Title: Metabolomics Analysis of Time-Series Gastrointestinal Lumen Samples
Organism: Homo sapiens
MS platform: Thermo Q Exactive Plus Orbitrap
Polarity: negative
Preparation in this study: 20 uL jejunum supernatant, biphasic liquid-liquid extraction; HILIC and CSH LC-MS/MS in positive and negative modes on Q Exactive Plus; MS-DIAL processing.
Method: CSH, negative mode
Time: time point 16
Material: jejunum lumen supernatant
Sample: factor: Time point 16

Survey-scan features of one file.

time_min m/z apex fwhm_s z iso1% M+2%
10.01 212.1341 8.0e5 3 - - -
10.01 116.9709 3.1e5 10 - - -
10.01 141.0475 2.0e5 2 - - -
10.01 126.0909 1.8e5 2 - - -
10.01 483.3267 1.7e5 5 - - -
10.01 280.9776 1.5e5 3 - - -
10.01 551.0309 1.3e5 3 - - -
10.01 384.9697 1.2e5 6 - - -
10.01 140.9997 8.2e5 57 - - -
10.01 272.0951 1.2e5 8 - - -
10.04 141.0453 2.7e5 4 - - -
10.04 212.0550 4.0e5 22 - - -
10.04 159.1012 1.3e5 4 - - -
10.05 199.1693 1.1e5 8 - - -
10.06 212.1267 9.3e5 4 - - -
10.06 212.9272 2.9e5 2 - - -
10.06 141.0217 2.7e5 8 - - -
10.06 159.9775 1.1e5 14 - - -
10.08 418.9661 1.7e5 4 - - -
10.08 322.9474 1.5e5 4 - - -
10.12 140.9857 2.7e5 11 - - -
10.12 277.0273 1.5e5 2 - - -
10.12 374.8935 1.4e5 6 - - -
10.13 396.9705 9.7e4 4 - - -
10.14 173.9561 2.7e5 33 - - -
10.14 135.0344 2.4e5 10 - - -
10.14 284.2668 1.9e5 10 - - -
10.14 171.1377 1.9e5 14 - - -
10.14 445.3524 1.4e5 5 - - -
10.14 482.9848 1.8e5 3 - - -
10.14 155.9455 1.6e5 7 - - -
10.17 448.9956 3.2e5 4 - - -
10.17 507.3746 2.8e5 2 - - -
10.17 220.9948 2.1e5 4 - - -
10.17 522.9997 2.0e5 6 - - -
10.17 434.9796 1.8e5 2 - - -
10.17 404.9507 1.7e5 3 - - -
10.17 705.5515 1.7e5 3 - - -
10.17 336.9087 1.7e5 14 - - -
10.17 278.9380 1.5e5 6 - - -
10.17 352.9770 1.5e5 4 - - -
10.17 551.0307 1.4e5 6 - - -
10.17 933.7234 1.2e5 3 - - -
10.19 314.9268 3.6e5 146 - - -
10.19 370.2431 1.5e5 3 - - -
10.20 141.0088 2.5e5 8 - - -
10.20 439.2823 1.6e5 4 - - -
10.20 173.1169 1.2e5 2 - - -
10.20 408.9804 1.2e5 4 - - -
10.21 455.2492 1.0e5 10 - - -
10.21 217.0065 8.7e4 3 - - -
10.22 235.9785 1.0e5 9 - - -
10.22 214.0804 9.0e5 6 - - -
10.22 213.0191 1.5e5 6 - - -
10.23 135.0343 2.4e5 4 - - -
10.23 126.0909 1.7e5 4 - - -
10.23 218.9625 1.3e5 7 - - -
10.24 211.2262 2.7e5 2 - - -
10.26 212.0208 8.7e5 2 - - -
10.26 277.0276 1.1e5 3 - - -
10.27 116.9709 3.7e5 23 - - -
10.27 141.0229 2.0e5 3 - - -
10.27 215.0810 1.1e5 9 - - -
10.27 212.0517 2.5e5 17 - - -
10.29 282.2510 1.3e5 3 - - -
10.30 181.0080 2.6e5 7 - - -
10.30 465.3248 1.8e5 4 - - -
10.30 418.9118 1.7e5 3 - - -
10.31 316.9835 1.7e5 2 - - -
10.32 143.9899 1.4e5 7 - - -
10.33 218.0053 4.6e5 249 - - -
10.33 137.0259 2.1e5 6 - - -
10.33 215.0813 1.4e5 3 - - -
10.34 141.0087 2.5e5 2 - - -
10.34 365.2662 1.3e5 3 - - -
10.34 159.9774 1.1e5 17 - - -
10.34 213.0148 9.9e4 4 - - -
10.35 478.9326 1.2e5 3 - - -
10.36 363.2561 1.8e5 3 - - -
10.36 118.9680 1.8e5 6 - - -
10.36 347.0104 1.5e5 8 - - -
10.36 129.0906 1.5e5 3 - - -
10.36 211.2245 2.4e5 5 - - -
10.39 135.0344 2.8e5 8 - - -
10.39 137.0260 2.4e5 6 - - -
10.39 156.9796 1.7e5 9 - - -
10.40 705.5517 1.8e5 3 - - -
10.41 212.0484 1.9e5 3 - - -
10.43 262.0201 2.2e5 52 - - -
10.43 494.9192 1.6e5 2 - - -
10.45 212.9264 2.6e5 8 - - -
10.45 211.2267 2.4e5 7 - - -
10.45 394.2617 1.3e5 6 - - -
10.45 272.0952 1.2e5 16 - - -
10.46 141.0216 2.5e5 10 - - -
10.46 300.9110 1.4e5 6 - - -
10.46 262.9264 1.4e5 7 - - -
10.46 215.0801 9.6e4 4 - - -
10.47 214.0801 8.8e5 5 - - -
10.47 135.0343 3.0e5 5 - - -
10.47 387.0614 2.4e5 6 - - -
10.47 212.0993 2.0e5 3 - - -
10.47 336.9087 1.5e5 8 - - -
10.47 137.0260 2.4e5 6 - - -
10.47 508.9352 1.8e5 3 - - -
10.47 213.0199 1.4e5 12 - - -
10.48 115.9191 1.5e5 4 - - -
10.49 284.9896 4.7e5 201 - - -
10.49 212.0551 4.6e5 3 - - -
10.49 246.9802 1.3e5 5 - - -
10.49 140.9859 2.6e5 7 - - -
10.49 440.9478 2.2e5 6 - - -
10.49 286.1109 2.0e5 3 - - -
10.49 717.7477 1.5e5 5 - - -
10.50 141.0517 3.9e5 58 - - -
10.50 140.9844 3.2e5 18 - - -
10.50 344.9295 2.5e5 5 - - -
10.50 135.0344 2.1e5 3 - - -
10.50 297.1522 1.5e5 10 - - -
10.50 522.9507 1.2e5 4 - - -
10.51 450.3138 2.0e5 11 - - -
10.51 218.9624 1.6e5 2 - - -
10.52 819.6379 2.0e5 3 1 70 -
10.52 439.2825 1.9e5 6 - - -
10.52 116.9709 4.0e5 6 - - -
10.52 619.4603 2.2e5 2 - - -
10.52 374.0127 2.1e5 2 - - -
10.53 266.9623 1.6e5 8 - - -
10.54 212.1346 4.9e5 3 - - -
10.54 211.2266 2.6e5 5 - - -
10.54 933.7245 1.6e5 3 - - -
10.54 227.2008 1.4e5 4 - - -
10.56 212.9262 2.8e5 6 - - -
10.56 146.0233 1.4e5 7 - - -
10.57 362.9806 1.7e5 3 - - -
10.57 213.1325 1.4e5 4 - - -
10.57 891.6772 2.5e5 12 - - -
10.57 215.0812 1.4e5 4 - - -
10.57 210.9307 1.2e5 14 - - -
10.58 212.0517 2.3e5 10 - - -
10.59 212.0960 2.4e5 9 - - -
10.59 322.9477 1.6e5 2 - - -
10.59 212.0447 1.4e5 2 - - -
10.59 188.9704 1.4e5 6 - - -
10.60 143.0197 4.0e5 73 - - -
10.62 480.9884 1.0e5 6 - - -
10.62 141.0215 2.2e5 7 - - -
10.62 522.9513 1.1e5 5 - - -
10.63 212.1344 6.1e5 3 - - -
10.63 507.3732 2.5e5 15 - - -
10.63 404.9509 1.3e5 4 - - -
10.64 284.2668 2.0e5 6 - - -
10.65 157.0856 1.9e5 3 - - -
10.65 137.0259 2.0e5 3 - - -
10.65 482.3318 1.7e5 6 - - -
10.65 116.9270 1.7e5 4 - - -
10.65 300.1251 1.3e5 5 - - -
10.65 212.1069 1.2e5 4 - - -
10.66 577.4132 2.1e5 4 - - -
10.66 933.7247 1.8e5 3 1 80 -
10.66 418.9118 1.7e5 6 - - -
10.66 500.9154 1.4e5 6 - - -
10.66 490.9833 1.3e5 6 - - -
10.67 705.5514 1.2e5 4 - - -
10.67 135.0343 2.7e5 11 - - -
10.67 118.0283 2.2e5 5 - - -
10.68 214.0802 8.8e5 9 - - -
10.68 176.9823 2.2e5 7 - - -
10.70 163.1114 2.3e5 24 - - -
10.70 248.9961 1.8e5 3 - - -
10.70 332.9947 1.5e5 4 - - -
10.70 141.0448 2.8e5 9 - - -
10.71 352.9769 1.9e5 4 - - -
10.72 246.9802 1.6e5 10 - - -
10.73 140.9851 3.3e5 6 - - -
10.73 192.9572 1.8e5 3 - - -
10.73 135.0344 3.0e5 3 - - -
10.73 316.9834 2.4e5 6 - - -
10.74 141.0101 2.4e5 6 - - -
10.75 137.0259 2.2e5 4 - - -
10.76 141.0089 2.9e5 42 - - -
10.76 272.0952 1.3e5 3 - - -
10.76 286.9110 1.2e5 10 - - -
10.78 181.0081 1.9e5 4 - - -
10.79 497.0004 1.5e5 12 - - -
10.82 212.1272 9.0e5 2 - - -
10.82 159.9775 1.0e5 16 - - -
10.83 292.8905 1.7e5 4 - - -
10.84 358.9451 3.0e5 16 - - -
10.84 455.0486 1.5e5 3 - - -
10.84 217.0380 1.4e5 7 - - -
10.84 290.1755 1.3e5 4 - - -
10.85 394.2869 2.0e5 4 - - -
10.86 141.0459 3.1e5 4 - - -
10.86 212.0516 2.0e5 9 - - -
10.86 199.1693 1.9e5 5 - - -
10.86 255.1527 9.4e4 9 - - -
10.86 820.6404 2.8e5 5 - - -
10.86 934.7234 2.4e5 3 - - -
10.86 316.9770 1.6e5 4 - - -
